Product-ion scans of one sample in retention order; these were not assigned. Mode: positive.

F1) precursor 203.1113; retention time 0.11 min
(60.043) 26; (82.995) 942; (101.004) 737; (101.946) 66; (102.087) 60; (102.123) 28; (111.000) 42; (119.015) 15; (122.099) 13; (125.040) 13; (128.944) 13; (129.065) 23; (143.012) 149; (143.048) 1000; (161.059) 15; (161.078) 10; (161.089) 45; (161.959) 20; (161.996) 35; (186.107) 27

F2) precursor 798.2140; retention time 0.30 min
(89.056) 264; (133.080) 697; (177.104) 434; (221.129) 142; (239.139) 166; (283.163) 285; (327.187) 385; (344.214) 154; (371.211) 430; (388.238) 210; (415.236) 394; (432.262) 237; (459.261) 295; (476.285) 222; (503.285) 209; (520.311) 195; (547.309) 139; (564.334) 147; (786.764) 231; (787.092) 137; (789.415) 155; (789.665) 211; (789.917) 197; (792.444) 1000; (792.774) 535; (793.672) 209; (793.923) 327; (794.174) 274

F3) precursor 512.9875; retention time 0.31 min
(87.041) 80; (89.057) 390; (131.065) 45; (133.080) 633; (155.063) 52; (175.088) 45; (177.105) 336; (195.115) 104; (221.129) 91; (239.139) 138; (243.113) 53; (265.152) 48; (283.163) 169; (287.136) 64; (327.188) 200; (331.163) 73; (371.213) 195; (375.187) 73; (415.237) 223; (419.212) 76; (459.261) 215; (463.236) 62; (476.288) 57; (495.939) 578; (496.271) 85; (501.949) 234; (503.286) 134; (507.290) 1000

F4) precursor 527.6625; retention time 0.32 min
(87.045) 75; (89.061) 416; (133.086) 637; (155.070) 52; (177.112) 326; (195.122) 99; (221.137) 104; (239.148) 143; (265.164) 57; (283.176) 168; (287.148) 63; (327.201) 173; (331.176) 63; (371.229) 180; (375.202) 70; (415.254) 213; (419.227) 66; (459.280) 202; (463.254) 63; (476.305) 56; (503.305) 162; (507.282) 59; (510.969) 73; (516.309) 915; (520.332) 73; (521.985) 1000; (522.317) 233; (527.660) 999

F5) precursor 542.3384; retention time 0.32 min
(87.045) 96; (89.061) 454; (133.086) 742; (177.112) 388; (195.123) 104; (221.139) 118; (239.149) 159; (283.175) 200; (287.150) 68; (327.202) 205; (331.175) 89; (371.228) 221; (375.201) 73; (415.254) 239; (419.228) 72; (459.280) 224; (463.253) 86; (476.307) 78; (503.307) 176; (507.280) 66; (520.334) 72; (525.310) 451; (525.644) 193; (530.985) 886; (531.319) 453; (536.661) 985; (536.995) 609; (542.336) 1000

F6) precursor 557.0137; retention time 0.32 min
(87.045) 65; (89.061) 346; (133.086) 551; (177.112) 302; (195.122) 78; (221.138) 94; (239.149) 110; (283.175) 146; (327.202) 164; (331.176) 54; (371.227) 171; (375.202) 64; (415.253) 193; (419.228) 62; (459.279) 181; (463.254) 58; (476.305) 53; (503.306) 146; (507.279) 56; (520.331) 57; (539.985) 330; (540.319) 70; (545.661) 769; (545.995) 192; (547.334) 106; (551.335) 970; (551.670) 309; (557.011) 1000

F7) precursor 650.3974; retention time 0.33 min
(89.061) 137; (133.086) 294; (155.071) 36; (177.112) 166; (195.122) 56; (199.096) 37; (221.138) 50; (239.149) 92; (243.124) 48; (283.176) 102; (287.150) 70; (327.202) 92; (331.176) 75; (371.229) 79; (375.203) 77; (415.254) 78; (419.230) 62; (459.281) 64; (463.253) 59; (503.308) 38; (507.281) 35; (589.346) 33; (611.354) 50; (633.370) 632; (641.883) 1000; (642.381) 31; (648.325) 31; (650.395) 928

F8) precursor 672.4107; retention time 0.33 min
(89.061) 133; (133.086) 315; (155.070) 37; (177.112) 189; (195.123) 52; (199.096) 35; (221.139) 54; (239.149) 90; (243.123) 52; (283.176) 103; (287.149) 68; (327.202) 101; (331.176) 81; (371.228) 88; (375.201) 88; (415.254) 82; (419.228) 78; (459.280) 70; (463.255) 56; (503.306) 49; (507.281) 42; (611.356) 37; (633.370) 51; (655.382) 635; (663.895) 1000; (664.394) 55; (670.261) 37; (672.407) 920

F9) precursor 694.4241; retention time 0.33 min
(89.061) 126; (133.086) 279; (177.112) 173; (195.123) 45; (221.138) 52; (239.149) 78; (243.123) 46; (265.164) 31; (283.175) 95; (287.149) 61; (327.202) 96; (331.176) 65; (371.228) 87; (375.202) 79; (415.255) 71; (419.228) 73; (459.280) 64; (463.255) 55; (503.307) 50; (507.282) 42; (520.333) 31; (551.306) 30; (655.381) 45; (677.395) 575; (685.909) 1000; (686.411) 28; (692.209) 38; (694.421) 969

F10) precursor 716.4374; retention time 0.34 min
(89.061) 88; (133.086) 180; (177.112) 106; (195.121) 21; (221.139) 36; (239.150) 46; (243.123) 22; (283.176) 53; (287.149) 34; (327.200) 61; (331.176) 40; (371.227) 56; (375.201) 44; (415.255) 46; (419.228) 38; (459.281) 44; (463.254) 30; (503.306) 31; (507.280) 28; (547.332) 22; (655.382) 22; (677.398) 22; (685.909) 21; (699.408) 369; (707.921) 846; (708.423) 35; (714.151) 27; (716.432) 1000

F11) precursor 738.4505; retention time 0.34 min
(89.061) 44; (133.086) 86; (177.112) 47; (195.123) 11; (221.138) 16; (239.149) 20; (243.121) 10; (265.166) 12; (283.176) 26; (287.150) 15; (327.202) 29; (331.178) 15; (371.228) 28; (375.203) 19; (415.254) 22; (419.227) 21; (459.279) 21; (463.256) 19; (503.304) 18; (507.284) 14; (547.329) 11; (551.307) 14; (721.422) 180; (729.935) 496; (730.438) 26; (732.767) 10; (736.091) 12; (738.443) 1000

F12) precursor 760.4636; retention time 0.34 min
(89.061) 61; (133.086) 135; (177.112) 84; (221.139) 34; (283.176) 40; (327.203) 42; (371.230) 41; (415.254) 46; (419.226) 41; (459.278) 36; (463.255) 35; (743.432) 262; (751.947) 1000; (752.448) 35; (757.950) 71

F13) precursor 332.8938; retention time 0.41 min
(136.940) 1000; (234.917) 700; (332.894) 271

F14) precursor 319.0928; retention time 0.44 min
(78.959) 7; (94.930) 50; (136.941) 135; (138.938) 246; (154.940) 11; (160.903) 22; (176.873) 18; (176.932) 24; (178.875) 7; (192.910) 9; (218.947) 60; (220.943) 126; (221.036) 19; (234.914) 11; (236.072) 7; (236.142) 9; (236.917) 71; (237.166) 7; (256.986) 5; (274.912) 94; (301.149) 6; (319.095) 1000

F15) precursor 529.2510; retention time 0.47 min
(114.894) 11; (143.118) 81; (143.152) 11; (409.170) 12; (416.214) 34; (453.169) 19; (468.963) 18; (469.073) 15; (469.223) 1000; (469.268) 27; (469.332) 10; (494.191) 10; (511.333) 11; (512.362) 13

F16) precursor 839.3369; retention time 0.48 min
(425.135) 506; (453.166) 1000; (839.337) 113

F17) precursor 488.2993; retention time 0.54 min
(74.098) 177; (100.113) 7; (101.117) 6; (102.129) 127; (119.088) 12; (281.133) 7; (415.208) 33; (471.338) 16; (486.735) 7; (488.300) 1000

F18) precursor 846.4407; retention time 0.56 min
(119.086) 140; (135.080) 55; (281.138) 120; (295.117) 38; (397.200) 39; (413.891) 13; (415.210) 1000; (432.236) 485; (846.438) 188

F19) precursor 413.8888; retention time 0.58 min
(88.116) 565; (118.079) 218; (119.092) 219; (133.065) 694; (354.016) 755; (397.187) 1000

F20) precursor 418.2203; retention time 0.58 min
(88.111) 12; (91.056) 17; (92.059) 12; (105.070) 13; (107.086) 17; (108.092) 11; (117.070) 16; (119.087) 380; (120.089) 328; (121.065) 22; (121.092) 110; (122.095) 20; (133.068) 19; (134.073) 13; (135.081) 48; (136.085) 21; (267.122) 14; (282.141) 9; (283.145) 21; (284.150) 18; (327.169) 10; (358.288) 15; (383.235) 48; (400.292) 8; (401.154) 11; (401.203) 142; (401.229) 8; (418.221) 1000

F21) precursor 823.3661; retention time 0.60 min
(409.163) 213; (437.194) 1000; (453.165) 32; (823.365) 341

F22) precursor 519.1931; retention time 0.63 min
(102.128) 16; (103.132) 14; (437.193) 1000; (453.165) 31; (459.172) 39; (519.192) 198

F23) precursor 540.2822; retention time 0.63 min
(111.048) 38; (119.087) 148; (123.079) 43; (125.109) 46; (126.104) 129; (129.054) 71; (133.066) 123; (135.041) 38; (135.079) 258; (149.057) 103; (150.067) 145; (151.077) 88; (167.066) 37; (175.061) 80; (263.126) 44; (295.117) 47; (309.132) 257; (313.131) 35; (413.193) 62; (429.190) 80; (430.196) 290; (431.205) 217; (447.199) 97; (448.219) 58; (455.167) 35; (482.244) 77; (531.818) 52; (540.281) 1000

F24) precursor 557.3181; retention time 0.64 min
(84.082) 27; (89.060) 28; (101.107) 20; (102.091) 16; (133.086) 54; (143.118) 1000; (143.154) 244; (177.114) 29; (229.056) 34; (327.201) 14; (363.129) 86; (371.225) 52; (372.228) 63; (415.207) 22; (415.229) 24; (432.293) 15; (437.190) 48; (459.185) 17; (460.282) 15; (497.202) 364; (497.275) 34; (540.319) 22; (540.413) 29; (545.656) 27; (551.325) 52; (551.666) 68; (551.689) 20; (555.558) 21

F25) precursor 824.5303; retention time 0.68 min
(119.085) 46; (135.080) 15; (281.136) 32; (295.108) 16; (397.198) 12; (409.166) 68; (409.187) 18; (410.175) 70; (415.212) 360; (432.234) 132; (437.193) 738; (438.196) 1000; (453.164) 54; (454.168) 40; (455.168) 22; (456.168) 29; (807.445) 10; (824.530) 108

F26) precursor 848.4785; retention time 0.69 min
(119.086) 167; (120.089) 65; (135.081) 42; (136.084) 17; (281.139) 59; (282.142) 45; (283.144) 19; (295.117) 17; (296.121) 13; (397.202) 12; (398.203) 17; (415.211) 689; (416.215) 1000; (417.218) 668; (432.238) 325; (433.242) 480; (434.245) 321

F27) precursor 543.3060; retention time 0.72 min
(84.084) 25; (89.062) 55; (100.111) 41; (119.083) 40; (129.102) 593; (129.126) 28; (129.137) 40; (129.145) 25; (133.093) 51; (177.116) 32; (239.147) 30; (240.153) 23; (283.173) 74; (327.203) 119; (328.212) 87; (437.188) 306; (437.209) 25; (464.378) 42; (468.162) 53; (483.161) 86; (487.102) 32; (490.148) 103; (508.390) 55; (526.328) 34; (526.399) 76; (531.652) 90; (537.330) 40; (543.312) 1000

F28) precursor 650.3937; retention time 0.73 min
(89.061) 26; (133.085) 67; (177.110) 36; (195.120) 22; (218.145) 23; (235.080) 44; (236.094) 18; (236.133) 116; (236.166) 53; (236.198) 24; (281.136) 19; (338.193) 28; (371.223) 52; (415.209) 28; (437.191) 137; (438.192) 44; (453.166) 103; (454.170) 144; (455.169) 58; (612.307) 29; (615.455) 29; (617.164) 43; (633.353) 78; (633.382) 53; (641.869) 192; (641.891) 154; (641.925) 29; (650.391) 1000

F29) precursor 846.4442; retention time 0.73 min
(119.086) 114; (135.081) 34; (281.138) 79; (295.116) 19; (397.199) 23; (415.210) 1000; (432.237) 332; (846.441) 151

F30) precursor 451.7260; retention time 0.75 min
(83.054) 215; (175.017) 208; (331.117) 143; (331.125) 1000; (331.135) 286; (391.165) 621; (391.177) 155; (416.320) 480; (434.891) 982

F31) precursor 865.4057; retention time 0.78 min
(415.210) 10; (416.216) 11; (437.192) 192; (450.212) 11; (451.152) 172; (451.208) 1000; (453.167) 333; (469.191) 12; (865.408) 377

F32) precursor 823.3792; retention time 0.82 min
(407.134) 19; (407.182) 72; (408.140) 12; (408.188) 78; (409.168) 552; (409.250) 12; (409.295) 11; (415.219) 13; (416.214) 23; (432.237) 12; (433.240) 19; (437.194) 1000; (438.197) 124; (439.199) 85; (453.168) 300; (454.170) 157; (455.167) 294; (763.352) 11; (823.376) 781

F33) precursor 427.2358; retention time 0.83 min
(59.063) 268; (88.112) 11; (119.078) 8; (119.091) 8; (131.083) 13; (133.090) 13; (191.142) 7; (262.978) 6; (283.175) 11; (307.196) 8; (356.267) 67; (367.106) 18; (367.148) 12; (374.291) 9; (409.332) 6; (410.323) 65; (427.235) 1000

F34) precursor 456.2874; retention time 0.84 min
(59.064) 41; (88.079) 19; (88.113) 1000; (119.084) 21; (156.140) 50; (219.089) 33; (220.093) 31; (318.085) 295; (319.090) 752; (321.125) 23; (344.947) 29; (403.309) 23; (421.336) 23; (438.307) 18

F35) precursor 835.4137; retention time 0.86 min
(287.143) 14; (419.182) 22; (420.185) 25; (420.219) 10; (421.209) 1000; (437.192) 845; (453.163) 30; (737.488) 13; (753.458) 12

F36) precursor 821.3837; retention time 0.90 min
(366.140) 41; (367.141) 22; (407.134) 70; (407.181) 845; (407.290) 30; (423.153) 123; (437.145) 15; (437.197) 1000; (453.169) 356; (479.230) 12; (479.247) 55; (674.195) 13; (785.409) 21; (821.377) 621

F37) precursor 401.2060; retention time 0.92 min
(59.063) 490; (88.113) 173; (89.115) 47; (102.128) 16; (119.089) 40; (120.090) 31; (133.063) 56; (160.113) 15; (170.103) 16; (188.109) 61; (214.951) 24; (233.117) 28; (234.123) 107; (239.120) 50; (240.132) 50; (249.118) 19; (250.118) 32; (281.152) 41; (292.232) 28; (296.956) 96; (300.132) 28; (323.192) 22; (341.094) 67; (341.189) 83; (345.139) 75; (384.175) 32; (384.301) 32; (401.208) 1000

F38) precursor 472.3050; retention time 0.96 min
(74.100) 29; (88.080) 24; (88.113) 432; (95.050) 19; (100.112) 16; (102.126) 35; (109.099) 10; (119.087) 64; (133.073) 15; (153.092) 26; (236.102) 29; (303.160) 28; (311.204) 6; (321.169) 11; (352.193) 18; (412.110) 32; (427.193) 10; (427.212) 45; (437.231) 73; (437.296) 60; (455.372) 34; (472.305) 1000

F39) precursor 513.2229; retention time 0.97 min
(59.064) 334; (88.115) 85; (89.062) 117; (99.098) 83; (124.991) 135; (133.087) 330; (177.116) 171; (184.067) 103; (221.141) 90; (318.090) 1000; (327.206) 430; (328.210) 301; (371.228) 160; (390.886) 120; (393.208) 180; (409.125) 92; (415.241) 139; (453.133) 80; (453.149) 258; (455.173) 878; (477.274) 99; (478.394) 99; (496.289) 135; (496.380) 236; (498.290) 101; (501.974) 169; (503.281) 170; (507.300) 297

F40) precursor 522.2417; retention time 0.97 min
(88.114) 36; (105.069) 56; (119.049) 16; (147.118) 15; (163.015) 13; (260.995) 75; (265.105) 29; (337.026) 86; (383.141) 13; (385.160) 37; (393.085) 367; (402.086) 20; (449.149) 1000; (462.174) 12; (466.166) 12; (479.221) 17; (481.331) 30; (505.220) 409; (522.248) 411

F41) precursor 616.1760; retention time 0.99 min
(89.062) 5; (133.086) 9; (177.112) 9; (459.277) 25; (498.148) 13; (556.251) 10; (557.162) 109; (599.441) 20; (610.375) 7; (616.175) 1000

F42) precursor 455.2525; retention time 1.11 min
(59.063) 524; (88.113) 12; (89.065) 7; (101.110) 11; (119.094) 8; (219.096) 8; (304.154) 7; (318.087) 165; (335.150) 47; (337.197) 10; (337.208) 10; (384.342) 7; (395.102) 15; (395.164) 33; (395.264) 11; (397.171) 15; (397.237) 51; (423.234) 12; (423.247) 8; (438.323) 12; (455.254) 1000

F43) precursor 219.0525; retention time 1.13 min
(54.987) 60; (71.951) 17; (91.054) 14; (96.997) 15; (98.976) 1000; (99.012) 18; (116.986) 19; (121.102) 14; (130.075) 11; (133.067) 16; (135.077) 13; (136.938) 14; (149.095) 39; (158.996) 137; (159.033) 481; (159.081) 12; (161.035) 10; (173.142) 10; (174.105) 18; (177.041) 13; (189.130) 114; (203.138) 20; (219.053) 38

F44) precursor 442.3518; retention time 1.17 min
(59.059) 8; (83.054) 8; (85.027) 39; (88.118) 12; (100.113) 6; (102.125) 6; (113.056) 10; (119.085) 49; (129.053) 19; (133.064) 35; (135.078) 27; (144.105) 11; (145.049) 10; (145.097) 10; (149.099) 6; (157.097) 11; (165.161) 6; (171.114) 23; (199.115) 7; (207.104) 38; (233.113) 9; (263.126) 105; (285.169) 8; (291.132) 6; (389.311) 13; (397.201) 436; (425.331) 29; (442.351) 1000

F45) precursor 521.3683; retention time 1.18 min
(86.098) 31; (104.108) 117; (105.110) 30; (125.000) 55; (166.062) 15; (184.073) 1000; (185.076) 305; (258.110) 14; (338.278) 27; (444.261) 14; (503.333) 336; (519.687) 27

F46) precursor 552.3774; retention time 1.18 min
(104.107) 42; (184.072) 197; (240.108) 17; (274.272) 42; (476.315) 87; (493.284) 11; (494.324) 1000; (518.329) 24; (522.790) 13; (534.321) 25; (535.253) 37; (552.379) 122

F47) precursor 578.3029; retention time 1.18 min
(104.107) 16; (184.073) 168; (451.163) 12; (502.329) 51; (520.339) 1000; (561.273) 10; (566.318) 13; (578.300) 17

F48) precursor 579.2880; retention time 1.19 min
(104.110) 16; (184.073) 156; (185.075) 29; (301.142) 72; (502.338) 15; (503.333) 57; (507.260) 10; (520.340) 137; (521.342) 1000; (549.284) 10; (579.281) 29

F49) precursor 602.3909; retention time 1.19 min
(104.107) 19; (184.073) 133; (526.327) 55; (544.340) 1000; (602.392) 145

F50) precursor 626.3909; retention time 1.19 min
(104.107) 25; (184.073) 106; (550.330) 53; (566.316) 17; (568.340) 1000; (626.391) 134

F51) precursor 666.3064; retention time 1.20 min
(104.109) 20; (184.073) 21; (282.043) 6; (294.031) 6; (296.050) 10; (367.194) 119; (423.230) 8; (487.188) 18; (501.187) 14; (503.190) 48; (520.340) 39; (542.322) 6; (547.213) 25; (550.258) 96; (550.320) 9; (562.288) 7; (563.201) 9; (566.317) 6; (568.326) 16; (584.291) 27; (606.285) 332; (622.265) 6; (648.170) 9; (664.157) 5; (666.305) 1000

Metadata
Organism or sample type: Rattus norvegicus
Method: RP LC-QTOF
Material: plasma
Time: 4 week of age
Treatment: untrained control
Strain: low capacity runner (LCR)
Sex: Male
Title: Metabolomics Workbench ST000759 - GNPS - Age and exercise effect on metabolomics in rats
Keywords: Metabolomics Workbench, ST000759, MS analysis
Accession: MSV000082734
